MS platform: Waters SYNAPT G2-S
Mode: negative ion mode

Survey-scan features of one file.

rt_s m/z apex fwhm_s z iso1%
691 152.045 2.3e2 142 - -
691 858.556 2.3e2 12 - -
691 118.976 2.2e2 26 - -
691 206.015 2.0e2 35 - -
691 285.170 2.0e2 20 - -
691 378.145 1.8e2 29 - -
691 655.387 1.8e2 52 - -
691 763.521 1.6e2 20 - -
691 251.019 1.6e2 32 - -
691 951.598 1.4e2 78 - -
694 181.060 2.4e2 113 - -
694 627.094 2.4e2 64 - -
694 212.098 2.0e2 41 - -
694 269.139 1.9e2 32 - -
694 237.081 1.8e2 49 - -
694 235.928 1.7e2 67 - -
694 398.219 1.7e2 66 - -
694 772.428 1.6e2 40 - -
694 253.081 1.4e2 17 - -
699 725.459 2.8e2 84 - -
699 251.096 2.2e2 79 - -
699 135.055 1.8e2 43 - -
699 433.316 1.8e2 29 - -
699 565.289 1.7e2 41 - -
699 338.202 1.4e2 26 - -
699 237.047 1.4e2 26 - -
699 968.580 1.3e2 20 - -
699 298.127 1.2e2 14 - -
702 487.283 3.0e2 113 - -
702 239.072 2.6e2 66 - -
702 134.057 2.4e2 75 - -
702 497.309 2.4e2 38 - -
702 144.992 1.9e2 32 - -
702 281.138 1.9e2 55 - -
702 333.201 1.7e2 49 - -
705 178.956 2.7e2 177 - -
705 349.232 2.2e2 32 - -
705 243.162 1.6e2 29 - -
705 599.343 1.6e2 75 - -
705 345.127 1.5e2 23 - -
708 394.162 2.5e2 110 - -
708 287.184 2.4e2 75 - -
708 217.115 1.9e2 40 - -
708 469.135 1.7e2 55 - -
708 169.094 1.6e2 12 - -
708 485.252 1.4e2 12 - -
711 128.046 2.7e2 35 - -
711 963.577 2.1e2 21 - -
711 210.082 2.0e2 40 - -
711 327.214 1.4e2 29 - -
714 682.488 2.6e2 79 - -
714 514.299 2.2e2 122 - -
714 421.212 2.1e2 26 - -
714 840.420 1.9e2 87 - -
714 439.360 1.6e2 40 - -
717 313.236 2.4e2 23 - -
717 176.967 1.9e2 43 - -
717 283.153 1.8e2 26 - -
717 667.019 1.8e2 26 - -
717 380.260 1.6e2 32 - -
717 185.017 1.6e2 12 - -
720 129.028 3.1e2 52 - -
720 395.248 2.2e2 125 - -
720 441.184 2.1e2 67 - -
720 738.431 1.8e2 81 - -
720 197.028 1.7e2 58 - -
720 254.044 1.7e2 21 - -
720 155.081 1.7e2 35 - -
720 429.269 1.4e2 47 - -
720 187.141 1.3e2 29 - -
723 724.460 3.4e2 78 - -
723 519.344 2.6e2 20 - -
723 385.154 2.0e2 23 - -
723 213.155 1.9e2 32 - -
723 209.099 1.8e2 38 - -
723 240.030 1.8e2 35 - -
723 327.256 1.6e2 35 - -
723 381.362 1.6e2 23 - -
728 286.143 2.4e2 312 - -
728 183.111 2.3e2 43 - -
728 310.928 2.1e2 29 - -
728 348.947 2.0e2 26 - -
728 474.264 2.0e2 46 - -
728 295.152 1.9e2 61 - -
728 239.097 1.7e2 17 - -
731 412.180 3.1e2 23 - -
731 277.180 2.3e2 58 - -
731 142.990 2.1e2 46 - -
731 113.937 2.0e2 113 - -
731 510.286 2.0e2 133 - -
731 293.952 1.7e2 61 - -
731 146.995 1.6e2 49 - -
731 385.127 1.4e2 15 - -
734 395.376 2.3e2 102 - -
734 249.035 2.2e2 52 - -
734 835.422 2.2e2 50 - -
734 181.016 2.1e2 58 - -
734 241.055 2.0e2 26 - -
734 469.261 1.6e2 41 - -
734 206.016 1.6e2 20 - -
734 301.162 1.4e2 34 - -
734 443.283 1.4e2 52 - -
737 967.582 3.5e2 248 - -
737 327.121 2.8e2 276 - -
737 313.100 2.8e2 110 - -
737 666.015 2.8e2 309 - -
737 238.075 2.6e2 145 - -
737 669.413 2.3e2 53 - -
737 263.166 1.7e2 20 - -
737 398.214 1.7e2 64 - -
737 285.242 1.5e2 52 - -
740 716.422 3.2e2 133 - -
740 129.986 2.3e2 82 - -
740 338.200 2.0e2 26 - -
740 354.209 1.9e2 90 - -
740 200.969 1.7e2 18 - -
740 99.020 1.5e2 35 - -
743 310.177 2.7e2 15 - -
743 209.089 2.2e2 35 - -
743 243.182 2.0e2 127 - -
743 348.943 1.8e2 18 - -
743 471.310 1.8e2 26 - -
743 274.983 1.6e2 12 - -
746 658.360 3.2e2 18 - -
746 666.019 2.2e2 23 - -
746 182.016 2.1e2 61 - -
746 181.016 2.1e2 58 - -
746 519.348 2.0e2 21 - -
746 196.068 1.8e2 78 - -
749 117.939 2.2e2 73 - -
749 208.030 2.1e2 35 - -
749 281.103 1.8e2 43 - -
749 331.116 1.7e2 104 - -
749 292.985 1.6e2 26 - -
749 951.597 1.5e2 37 - -
752 168.037 2.4e2 46 - -
752 353.151 2.2e2 23 - -
757 260.109 2.8e2 96 - -
757 485.255 2.3e2 61 - -
757 281.140 2.1e2 26 - -
757 215.170 1.9e2 44 - -
757 616.316 1.8e2 50 - -
760 214.056 2.4e2 58 - -
760 114.946 2.0e2 99 - -
760 626.508 1.9e2 49 - -
760 730.390 1.9e2 58 - -
760 270.989 1.8e2 35 - -
760 423.143 1.7e2 20 - -
760 429.137 1.7e2 44 - -
760 411.333 1.4e2 23 - -
763 231.102 2.2e2 40 - -
763 293.209 2.0e2 52 - -
763 397.146 1.8e2 18 - -
763 253.111 1.8e2 23 - -
763 299.183 1.6e2 35 - -
769 180.998 3.1e2 46 - -
769 367.349 2.1e2 41 - -
769 837.449 1.7e2 34 - -
772 217.115 2.2e2 52 - -
772 479.352 2.1e2 98 - -
772 185.089 1.9e2 38 - -
772 379.164 1.9e2 29 - -
772 275.167 1.7e2 49 - -
772 223.136 1.7e2 26 - -
772 327.250 1.4e2 29 - -
772 352.910 1.4e2 12 - -
772 602.491 1.3e2 18 - -
775 218.987 2.9e2 96 - -
775 115.000 2.3e2 241 - -
775 215.133 1.8e2 17 - -
775 129.985 1.7e2 17 - -
775 209.160 1.3e2 26 - -
778 342.197 2.1e2 35 - -
778 235.067 2.1e2 84 - -
778 199.103 2.0e2 87 - -
778 295.181 2.0e2 67 - -
778 308.155 1.5e2 26 - -
778 243.087 1.5e2 32 - -
781 778.516 3.2e2 14 - -
781 505.306 2.9e2 26 - -
781 278.142 2.2e2 17 - -
781 156.904 2.0e2 55 - -
781 181.022 2.0e2 43 - -
781 281.139 1.9e2 23 - -
781 251.165 1.8e2 23 - -
786 102.943 1.8e2 17 - -
786 627.091 1.5e2 69 - -
789 93.057 2.8e2 52 - -
789 171.073 2.6e2 101 - -
789 195.034 2.3e2 49 - -
789 453.373 1.8e2 20 - -
789 197.029 1.4e2 29 - -
792 348.946 2.4e2 32 - -
792 380.150 1.6e2 23 - -
795 601.490 2.3e2 29 - -
798 497.303 2.3e2 35 - -
798 1018.574 1.6e2 15 - -
801 258.054 2.5e2 171 - -
801 159.902 1.8e2 44 - -
804 100.937 3.3e2 40 - -
804 962.570 3.3e2 38 - -
804 310.144 3.0e2 67 - -
804 383.133 2.6e2 133 - -
804 377.150 2.3e2 130 - -
804 117.930 2.1e2 18 - -
804 379.204 2.0e2 41 - -
807 337.176 3.2e2 180 - -
807 475.152 3.0e2 93 - -
807 328.178 3.0e2 127 - -
807 299.185 2.9e2 26 - -
810 942.559 3.5e2 43 - -
810 315.249 3.3e2 67 - -
810 211.139 2.9e2 49 - -
810 425.241 2.9e2 93 - -
810 179.044 2.6e2 41 - -
810 287.221 2.5e2 98 - -
810 251.132 2.5e2 93 - -
810 458.298 2.1e2 23 - -
815 339.247 3.7e2 41 - -
815 208.992 3.6e2 52 - -
815 349.233 3.5e2 58 - -
815 487.278 3.4e2 159 - -
815 712.558 3.2e2 90 - -
815 353.154 3.1e2 99 - -
815 351.177 3.1e2 43 - -
815 387.102 3.0e2 145 - -
815 817.445 2.8e2 14 - -
815 655.398 2.8e2 41 - -
815 391.239 2.5e2 95 - -
818 357.154 3.6e2 159 - -
818 461.137 3.6e2 81 - -
818 441.234 3.3e2 78 - -
818 212.915 3.3e2 61 - -
818 365.225 3.2e2 41 - -
818 297.165 3.2e2 38 - -
818 441.180 3.1e2 38 - -
818 269.249 3.1e2 41 - -
818 840.417 2.9e2 49 - -
818 627.371 2.9e2 32 - -
818 215.169 2.8e2 49 - -
818 165.029 2.7e2 222 - -
818 572.313 2.7e2 32 - -
818 763.480 2.4e2 26 - -
818 145.059 2.2e2 26 - -
821 570.311 3.6e2 49 - -
821 498.280 3.5e2 49 - -
821 341.135 3.3e2 64 - -
821 327.249 3.2e2 93 - -
821 186.120 3.2e2 66 - -
821 146.995 3.0e2 61 - -
821 653.420 2.9e2 23 - -
821 575.401 2.5e2 23 - -
821 424.160 2.4e2 99 - -
824 201.119 3.6e2 47 - -
824 569.302 3.5e2 81 - -
824 517.327 3.4e2 55 - -
824 365.189 3.3e2 174 - -
824 243.198 3.2e2 38 - -
824 267.233 3.2e2 61 - -
824 299.197 3.1e2 12 - -
824 333.200 3.0e2 58 - -
824 309.202 3.0e2 136 - -
824 327.210 2.6e2 61 - -
824 338.202 2.4e2 38 - -
827 655.380 3.6e2 50 - -
827 697.441 3.6e2 32 - -
827 571.313 3.6e2 84 - -
827 614.358 3.6e2 44 - -
827 291.077 3.6e2 110 - -
827 383.305 3.5e2 55 - -
827 342.193 3.3e2 286 - -
827 641.418 3.2e2 21 - -
827 181.000 3.1e2 15 - -
827 637.375 3.0e2 49 - -
827 399.262 3.0e2 29 - -
827 461.272 2.9e2 18 - -
827 545.283 2.9e2 32 - -
827 577.412 2.6e2 20 - -
830 209.100 3.3e2 38 - -
830 298.153 3.3e2 87 - -
830 745.507 3.2e2 44 - -
830 369.327 3.0e2 32 - -
833 269.175 3.6e2 69 - -
833 412.175 3.5e2 44 - -
833 599.342 3.5e2 49 - -
833 527.283 3.4e2 52 - -
833 411.305 3.2e2 21 - -
833 299.183 3.1e2 49 - -
833 481.274 2.9e2 84 - -
833 817.448 2.8e2 41 - -
836 365.143 3.5e2 49 - -
836 707.495 3.5e2 44 - -
836 298.243 2.7e2 26 - -
836 411.205 2.6e2 29 - -
836 235.928 2.2e2 23 - -
839 223.137 3.4e2 23 - -
839 257.212 3.3e2 61 - -
839 725.460 3.2e2 32 - -
839 145.940 3.1e2 306 - -
839 727.429 2.9e2 55 - -
844 408.175 3.7e2 130 - -
844 588.438 3.6e2 29 - -
844 614.352 3.4e2 50 - -
844 168.037 2.6e2 87 - -
847 151.048 3.4e2 78 - -
847 144.932 2.8e2 20 - -
847 240.930 2.6e2 43 - -
850 552.468 3.5e2 46 - -
850 565.485 3.5e2 52 - -
850 563.467 2.9e2 32 - -
853 942.564 3.7e2 210 - -
853 735.485 3.4e2 50 - -
853 269.137 2.7e2 81 - -
853 681.452 2.3e2 32 - -
856 704.543 3.7e2 26 - -
856 697.502 3.4e2 75 - -
856 134.875 3.1e2 43 - -
856 868.524 3.0e2 93 - -
856 201.043 3.0e2 40 - -
856 749.539 2.8e2 55 - -
856 495.288 2.7e2 41 - -
856 209.086 2.5e2 29 - -
856 228.163 2.4e2 29 - -
859 166.932 3.2e2 58 - -
859 84.950 3.1e2 81 - -
859 243.197 2.9e2 44 - -
859 761.528 2.8e2 18 - -
859 244.987 2.5e2 32 - -
862 773.536 2.9e2 12 - -
862 229.146 2.7e2 24 - -
862 429.134 2.7e2 23 - -
862 837.550 2.6e2 35 - -
865 425.241 3.5e2 58 - -
865 237.080 3.4e2 183 - -
865 792.432 3.3e2 376 - -
865 735.522 2.9e2 52 - -
865 698.540 2.6e2 20 - -
868 482.405 3.6e2 61 - -
868 325.158 3.3e2 14 - -
868 537.458 3.0e2 38 - -
868 628.504 3.0e2 20 - -
868 467.264 2.4e2 14 - -
873 790.554 3.5e2 41 - -
873 165.038 3.2e2 52 - -
873 287.064 2.6e2 38 - -
873 913.528 2.6e2 26 - -
876 295.947 3.0e2 17 - -
876 782.551 2.9e2 20 - -
876 249.965 2.7e2 58 - -
876 98.950 2.3e2 38 - -
879 239.069 3.6e2 133 - -
879 225.153 3.2e2 61 - -
879 193.165 3.2e2 122 - -
879 360.962 2.9e2 40 - -
879 323.154 2.7e2 38 - -
882 639.551 3.6e2 21 - -
882 146.994 3.4e2 142 - -
882 157.908 3.3e2 69 - -
882 461.135 2.3e2 18 - -
888 704.549 3.4e2 29 - -
888 473.283 3.1e2 67 - -
888 287.220 3.1e2 67 - -
888 666.013 3.0e2 92 - -
888 471.309 2.9e2 32 - -
888 238.074 2.7e2 32 - -
888 823.476 2.7e2 41 - -
891 275.088 3.6e2 58 - -
891 423.403 2.8e2 29 - -
891 297.165 2.6e2 18 - -
891 1015.660 2.4e2 18 - -
897 298.125 3.0e2 35 - -
897 144.931 2.3e2 35 - -
902 463.286 3.0e2 38 - -
902 1121.823 3.0e2 17 - -
905 171.110 3.3e2 43 - -
905 874.540 2.4e2 12 - -
908 114.999 3.6e2 157 - -
908 259.035 3.3e2 38 - -
908 736.586 2.9e2 29 - -
908 244.986 2.6e2 20 - -
911 408.173 3.4e2 35 - -
911 167.115 3.2e2 76 - -
911 282.250 3.2e2 67 - -
911 365.140 2.9e2 24 - -
911 165.028 2.9e2 72 - -
911 387.100 2.6e2 67 - -
911 298.243 2.4e2 35 - -
914 442.874 3.7e2 101 - -
914 768.641 3.4e2 23 - -
914 717.519 3.4e2 96 - -
914 225.153 3.4e2 52 - -
914 308.911 3.3e2 29 - -
914 339.247 2.5e2 38 - -
917 230.989 3.6e2 125 - -
917 295.947 3.2e2 43 - -
917 367.204 3.1e2 145 - -
917 365.223 2.6e2 44 - -
917 171.073 2.5e2 21 - -
920 173.038 2.8e2 26 - -
920 249.186 2.8e2 12 - -
